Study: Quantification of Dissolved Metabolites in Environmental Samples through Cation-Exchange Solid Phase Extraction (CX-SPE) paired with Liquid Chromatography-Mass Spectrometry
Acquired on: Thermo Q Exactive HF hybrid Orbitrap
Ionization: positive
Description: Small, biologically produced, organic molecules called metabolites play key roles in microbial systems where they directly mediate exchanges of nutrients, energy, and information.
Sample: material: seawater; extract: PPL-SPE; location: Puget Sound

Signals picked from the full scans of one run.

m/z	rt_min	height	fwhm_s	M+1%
216.124	5.24	2.5e4	47	-
152.107	5.24	1.7e4	7	-
313.143	5.25	2.6e4	187	-
143.118	5.25	1.8e4	11	-
237.123	5.25	1.7e4	9	-
235.107	5.25	1.7e4	5	-
251.985	5.27	1.9e4	8	-
366.211	5.28	2.8e4	52	-
127.050	5.28	2.2e4	21	-
180.113	5.28	1.8e4	18	-
111.081	5.28	1.8e4	6	-
319.054	5.28	1.8e4	8	-
100.040	5.30	1.9e4	12	-
401.207	5.30	1.6e4	8	-
193.159	5.30	1.6e4	11	-
493.327	5.31	2.5e4	12	-
100.087	5.31	2.5e4	36	-
108.056	5.31	2.3e4	70	-
148.112	5.31	2.3e4	50	-
506.039	5.31	1.9e4	41	-
145.985	5.31	1.9e4	34	-
386.181	5.31	1.8e4	9	-
275.277	5.33	3.9e4	264	-
202.108	5.33	2.3e4	25	-
89.060	5.33	2.3e4	78	-
108.081	5.33	2.3e4	14	-
145.097	5.33	2.0e4	9	-
708.511	5.33	1.9e4	12	-
78.956	5.33	1.8e4	16	-
335.159	5.33	1.7e4	9	-
168.065	5.33	1.6e4	6	-
212.897	5.35	2.3e4	28	-
137.071	5.35	2.0e4	33	-
141.066	5.35	2.0e4	7	-
174.112	5.35	1.9e4	11	-
388.196	5.36	2.7e4	133	-
421.048	5.36	2.2e4	10	-
177.113	5.36	2.1e4	32	-
406.204	5.36	2.1e4	16	-
149.014	5.36	2.1e4	17	-
228.215	5.36	2.0e4	8	-
130.061	5.36	1.9e4	9	-
182.102	5.38	3.8e4	25	-
172.133	5.38	1.9e4	8	-
141.113	5.38	1.9e4	10	-
213.160	5.38	1.8e4	12	-
420.120	5.39	1.1e5	177	-
157.170	5.39	5.2e4	92	-
331.201	5.39	2.5e4	75	-
167.082	5.39	2.2e4	36	-
430.020	5.39	1.8e4	8	-
166.072	5.41	4.8e4	38	-
210.134	5.41	3.6e4	33	-
82.945	5.41	2.2e4	24	-
265.118	5.41	1.9e4	17	-
309.144	5.41	1.8e4	8	-
254.139	5.41	1.8e4	9	-
165.076	5.42	4.0e4	27	-
126.077	5.42	3.4e4	45	-
119.086	5.42	2.1e4	19	-
131.082	5.42	2.0e4	22	-
381.110	5.42	1.9e4	10	-
256.154	5.42	1.7e4	8	-
216.066	5.42	1.6e4	7	-
406.056	5.44	2.0e4	62	-
406.222	5.44	1.8e4	18	-
464.993	5.44	1.8e4	17	-
245.150	5.44	1.8e4	5	-
96.058	5.44	1.6e4	9	-
289.139	5.46	2.5e4	23	-
151.032	5.46	2.4e4	113	-
436.342	5.46	2.4e4	14	-
187.058	5.46	2.3e4	27	-
505.120	5.46	2.0e4	23	-
242.139	5.46	1.6e4	10	-
178.058	5.47	3.7e4	206	-
126.086	5.47	2.9e4	278	-
153.066	5.47	2.5e4	46	-
99.081	5.47	2.4e4	19	-
140.959	5.47	1.7e4	21	-
292.014	5.49	6.0e4	265	-
358.234	5.49	2.0e4	41	-
421.233	5.49	1.9e4	7	-
382.200	5.49	1.8e4	24	-
105.034	5.49	1.7e4	12	-
424.140	5.50	7.9e4	18	-
136.994	5.50	2.5e4	25	-
226.211	5.50	2.3e4	39	-
335.978	5.50	2.2e4	7	-
120.056	5.50	1.9e4	19	-
275.103	5.50	1.9e4	28	-
172.097	5.50	1.8e4	7	-
174.149	5.52	2.9e4	25	-
318.170	5.52	2.5e4	88	-
145.076	5.52	2.4e4	75	-
493.327	5.52	2.1e4	44	-
127.061	5.52	2.0e4	9	-
193.159	5.52	1.9e4	7	-
279.159	5.52	1.9e4	17	-
94.045	5.53	2.4e4	17	-
318.300	5.53	2.2e4	96	-
95.050	5.53	1.8e4	13	-
155.081	5.53	1.8e4	12	-
384.978	5.53	1.6e4	12	-
398.264	5.57	2.1e4	26	-
85.040	5.57	1.7e4	11	-
268.014	5.58	1.3e5	341	-
354.336	5.58	2.8e4	7	-
212.897	5.58	2.6e4	12	-
202.108	5.58	2.5e4	27	-
680.994	5.58	2.2e4	33	-
148.112	5.58	2.0e4	69	-
400.244	5.60	1.7e5	331	-
229.199	5.60	3.0e4	241	-
98.060	5.60	2.6e4	11	-
155.087	5.60	2.2e4	11	-
213.160	5.60	1.9e4	10	-
354.051	5.60	1.8e4	19	-
198.185	5.61	3.3e4	227	-
102.055	5.61	2.1e4	14	-
196.097	5.61	2.0e4	16	-
252.123	5.61	1.8e4	18	-
140.118	5.61	1.7e4	12	-
145.097	5.63	1.8e4	7	-
208.170	5.65	2.8e4	126	-
165.139	5.65	2.3e4	60	-
172.097	5.65	2.2e4	16	-
381.109	5.65	2.1e4	24	-
369.101	5.66	1.9e4	19	-
137.082	5.66	1.7e4	11	-
224.100	5.68	3.0e4	165	-
180.159	5.68	2.5e4	125	-
352.321	5.68	2.0e4	38	-
335.978	5.68	1.8e4	24	-
135.044	5.68	1.7e4	17	-
336.180	5.69	4.9e4	263	-
512.503	5.69	3.2e4	133	-
236.128	5.69	1.8e4	9	-
127.050	5.69	1.7e4	20	-
141.113	5.69	1.6e4	11	-
149.014	5.71	1.9e4	12	-
194.129	5.72	2.1e4	69	-
220.169	5.72	2.1e4	26	-
100.087	5.72	2.1e4	5	-
464.993	5.72	2.0e4	11	-
421.048	5.72	1.8e4	5	-
401.248	5.74	4.6e4	93	-
384.978	5.74	1.6e4	7	-
255.207	5.76	2.7e4	243	-
256.263	5.76	2.3e4	68	-
204.124	5.76	2.1e4	6	-
152.071	5.76	2.1e4	38	-
61.061	5.76	2.1e4	14	-
257.165	5.76	2.0e4	21	-
213.196	5.76	2.0e4	19	-
127.062	5.76	1.6e4	6	-
204.961	5.77	2.0e4	8	-
302.138	5.77	1.8e4	15	-
135.067	5.77	1.7e4	9	-
207.018	5.79	4.8e4	308	-
252.048	5.79	2.7e4	56	-
294.133	5.79	2.5e4	64	-
111.081	5.79	2.2e4	7	-
211.108	5.79	2.1e4	13	-
505.120	5.79	2.0e4	8	-
244.118	5.79	1.9e4	24	-
240.232	5.79	1.9e4	16	-
422.202	5.79	1.8e4	9	-
237.123	5.79	1.7e4	17	-
155.087	5.80	1.8e4	11	-
284.149	5.80	1.6e4	10	-
277.199	5.82	5.0e4	105	-
227.183	5.82	2.5e4	88	-
275.103	5.82	2.4e4	35	-
145.097	5.82	1.6e4	12	-
398.265	5.83	1.9e4	8	-
86.097	5.85	1.6e4	19	-
65.027	5.87	5.8e4	337	-
95.050	5.87	1.8e4	15	-
98.060	5.87	1.7e4	8	-
102.055	5.88	1.8e4	12	-
289.139	5.88	1.8e4	14	-
146.118	5.90	4.1e4	47	-
225.123	5.90	2.7e4	55	-
216.124	5.90	2.3e4	11	-
217.107	5.90	2.2e4	23	-
91.042	5.90	2.1e4	5	-
286.201	5.90	1.9e4	13	-
164.136	5.90	1.7e4	9	-
310.310	5.90	1.7e4	16	-
155.082	5.90	1.7e4	30	-
245.149	5.90	1.7e4	7	-
283.165	5.91	2.2e4	26	-
154.123	5.91	2.0e4	14	-
134.118	5.91	1.6e4	9	-
213.160	5.91	1.6e4	11	-
421.233	5.93	1.9e4	21	-
100.087	5.93	1.8e4	7	-
484.057	5.95	2.3e4	45	-
164.093	5.95	2.2e4	29	-
137.082	5.95	1.8e4	9	-
82.049	5.96	2.3e4	69	-
430.021	5.96	1.7e4	11	-
257.165	5.98	2.1e4	5	-
108.081	5.98	1.9e4	29	-
130.061	5.98	1.8e4	8	-
97.084	5.99	8.5e4	25	-
98.091	5.99	3.3e4	23	-
196.108	5.99	1.9e4	15	-
120.056	5.99	1.9e4	11	-
467.146	5.99	1.9e4	10	-
279.134	5.99	1.6e4	7	-
196.083	6.01	3.4e4	33	-
161.096	6.01	2.6e4	206	-
193.159	6.01	1.7e4	4	-
680.994	6.02	2.3e4	5	-
371.327	6.02	2.1e4	96	-
265.118	6.02	1.9e4	19	-
212.164	6.02	1.7e4	26	-
388.254	6.02	1.7e4	8	-
138.055	6.04	1.3e5	26	-
126.077	6.04	2.9e4	9	-
279.159	6.04	2.4e4	15	-
128.071	6.04	2.1e4	26	-
382.200	6.04	2.0e4	9	-
110.080	6.04	1.9e4	6	-
135.092	6.04	1.8e4	9	-
524.216	6.04	1.7e4	5	-
200.134	6.06	1.0e5	24	-
218.211	6.06	2.3e4	44	-
135.044	6.06	2.2e4	22	-
78.956	6.06	1.8e4	28	-
302.305	6.07	4.0e4	259	-
366.211	6.07	2.2e4	64	-
136.076	6.07	1.9e4	36	-
195.088	6.07	1.9e4	10	-
164.118	6.09	2.0e4	23	-
152.118	6.09	1.8e4	11	-
288.144	6.10	2.6e4	70	-
122.060	6.10	2.4e4	98	-
178.986	6.10	2.3e4	12	-
355.102	6.10	2.1e4	11	-
354.051	6.10	2.0e4	17	-
261.160	6.10	1.8e4	19	-
216.124	6.10	1.8e4	20	-
220.169	6.10	1.7e4	10	-
87.092	6.12	1.4e5	4	-
354.336	6.12	4.7e4	5	-
177.113	6.12	2.5e4	38	-
164.067	6.12	2.1e4	33	-
113.060	6.12	1.9e4	9	-
198.112	6.12	1.9e4	22	-
137.082	6.12	1.6e4	11	-
227.183	6.13	2.1e4	51	-
100.051	6.13	2.1e4	10	-
439.211	6.15	2.9e4	23	-
230.118	6.15	1.9e4	10	-
144.927	6.17	2.2e4	90	-
149.060	6.17	2.2e4	26	-
156.102	6.17	2.1e4	21	-
329.170	6.17	1.7e4	10	-
126.077	6.18	3.4e4	8	-
302.138	6.18	2.4e4	11	-
372.186	6.18	2.3e4	27	-
82.945	6.18	2.0e4	29	-
506.039	6.18	1.8e4	10	-
290.269	6.20	7.7e4	350	-
188.071	6.20	2.8e4	27	-
143.118	6.20	2.8e4	68	-
94.046	6.20	2.3e4	21	-
331.201	6.20	2.2e4	40	-
314.179	6.20	2.2e4	110	-
240.232	6.20	1.9e4	10	-
150.091	6.20	1.9e4	15	-
240.142	6.21	2.3e4	79	-
202.108	6.21	2.2e4	21	-
121.076	6.21	2.1e4	92	-
164.107	6.21	1.9e4	37	-
217.107	6.21	1.8e4	36	-
258.279	6.21	1.7e4	9	-
164.118	6.21	1.7e4	5	-
213.094	6.23	1.1e5	7	-
224.092	6.23	2.4e4	60	-
208.133	6.24	2.7e4	33	-
245.113	6.24	2.5e4	21	-
194.129	6.24	1.8e4	23	-
316.321	6.24	1.8e4	6	-
461.139	6.26	1.6e4	5	-
134.118	6.28	2.1e4	12	-
245.150	6.28	1.7e4	4	-
172.133	6.29	7.4e4	28	-
234.185	6.29	2.0e4	23	-
358.234	6.29	1.8e4	9	-
141.102	6.29	1.7e4	8	-
352.047	6.29	1.6e4	9	-
98.060	6.31	2.3e4	20	-
172.170	6.31	2.0e4	27	-
312.041	6.31	1.9e4	7	-
243.134	6.31	1.7e4	12	-
105.034	6.31	1.7e4	8	-
136.076	6.32	2.2e4	42	-
195.088	6.32	1.8e4	5	-
164.093	6.34	1.8e4	7	-
335.158	6.34	1.8e4	17	-
245.095	6.34	1.6e4	8	-
152.107	6.35	2.0e4	18	-
254.138	6.35	1.9e4	8	-
102.055	6.35	1.9e4	7	-
329.171	6.35	1.7e4	10	-
371.229	6.37	2.2e4	69	-
108.081	6.37	1.9e4	20	-
340.123	6.37	1.9e4	8	-
195.027	6.39	9.3e4	28	-
385.197	6.39	2.2e4	10	-
119.086	6.39	2.0e4	70	-
105.045	6.40	1.6e5	86	-
154.123	6.40	2.2e4	29	-
196.097	6.40	2.0e4	17	-
422.202	6.40	2.0e4	27	-
163.087	6.40	1.8e4	11	-
112.062	6.42	6.1e4	19	-
135.067	6.42	1.9e4	26	-
120.056	6.43	4.4e4	11	-
394.189	6.43	3.5e4	196	-
127.062	6.43	1.9e4	10	-
354.336	6.43	1.8e4	20	-
252.123	6.43	1.7e4	18	-
240.123	6.43	1.7e4	9	-
149.014	6.45	1.7e4	6	-
137.071	6.46	2.3e4	44	-
297.192	6.46	2.2e4	14	-
150.091	6.46	2.0e4	6	-
298.176	6.48	2.1e4	46	-
197.128	6.48	2.0e4	22	-
145.076	6.48	2.0e4	36	-
164.107	6.48	1.9e4	33	-
190.097	6.48	1.6e4	12	-
185.165	6.50	8.2e4	39	-
343.295	6.50	6.9e4	301	-
61.048	6.50	2.5e4	50	-
178.108	6.50	2.1e4	13	-
258.243	6.50	2.1e4	55	-
474.144	6.50	2.1e4	8	-
386.180	6.50	1.9e4	18	-
289.139	6.50	1.8e4	11	-
392.191	6.50	1.8e4	9	-
318.155	6.50	1.7e4	13	-
61.068	6.50	1.7e4	16	-
261.160	6.51	2.4e4	10	-
354.051	6.51	1.9e4	23	-
108.045	6.51	1.9e4	11	-
236.128	6.51	1.8e4	13	-
256.263	6.51	1.6e4	16	-
382.200	6.53	2.9e4	55	-
216.124	6.53	2.3e4	17	-
152.118	6.53	1.9e4	10	-
146.118	6.53	1.8e4	6	-
312.040	6.53	1.6e4	6	-
316.321	6.54	1.6e4	20	-
247.166	6.56	2.6e4	43	-
297.049	6.56	2.0e4	12	-
352.259	6.56	1.6e4	13	-
126.077	6.57	3.8e4	18	-
220.169	6.57	2.7e4	19	-
179.118	6.57	2.4e4	20	-
302.138	6.57	2.3e4	26	-
137.082	6.57	2.1e4	12	-
318.300	6.57	2.1e4	17	-
108.081	6.57	1.9e4	22	-
275.103	6.57	1.9e4	29	-
172.097	6.57	1.8e4	22	-
78.956	6.57	1.8e4	13	-
106.065	6.57	1.8e4	6	-
397.398	6.57	1.8e4	13	-
264.159	6.59	2.7e4	33	-
141.113	6.59	2.2e4	19	-
400.197	6.59	2.1e4	11	-
369.101	6.59	2.0e4	8	-
663.453	6.59	1.8e4	6	-
336.147	6.61	4.3e4	89	-
340.123	6.61	2.5e4	6	-
294.133	6.61	2.4e4	82	-
265.118	6.61	2.1e4	25	-
172.153	6.61	1.9e4	20	-
211.108	6.61	1.9e4	20	-
237.123	6.61	1.8e4	6	-
234.185	6.62	2.1e4	11	-
245.113	6.62	1.9e4	10	-
372.961	6.62	1.8e4	24	-
474.145	6.62	1.8e4	9	-
421.048	6.62	1.7e4	7	-
140.959	6.62	1.7e4	9	-
326.159	6.62	1.7e4	5	-
261.121	6.64	2.7e4	133	-
239.102	6.64	2.6e4	33	-
245.150	6.64	2.1e4	13	-
149.060	6.64	1.7e4	38	-
167.082	6.65	2.1e4	61	-
330.155	6.65	2.0e4	18	-
61.068	6.65	1.7e4	15	-
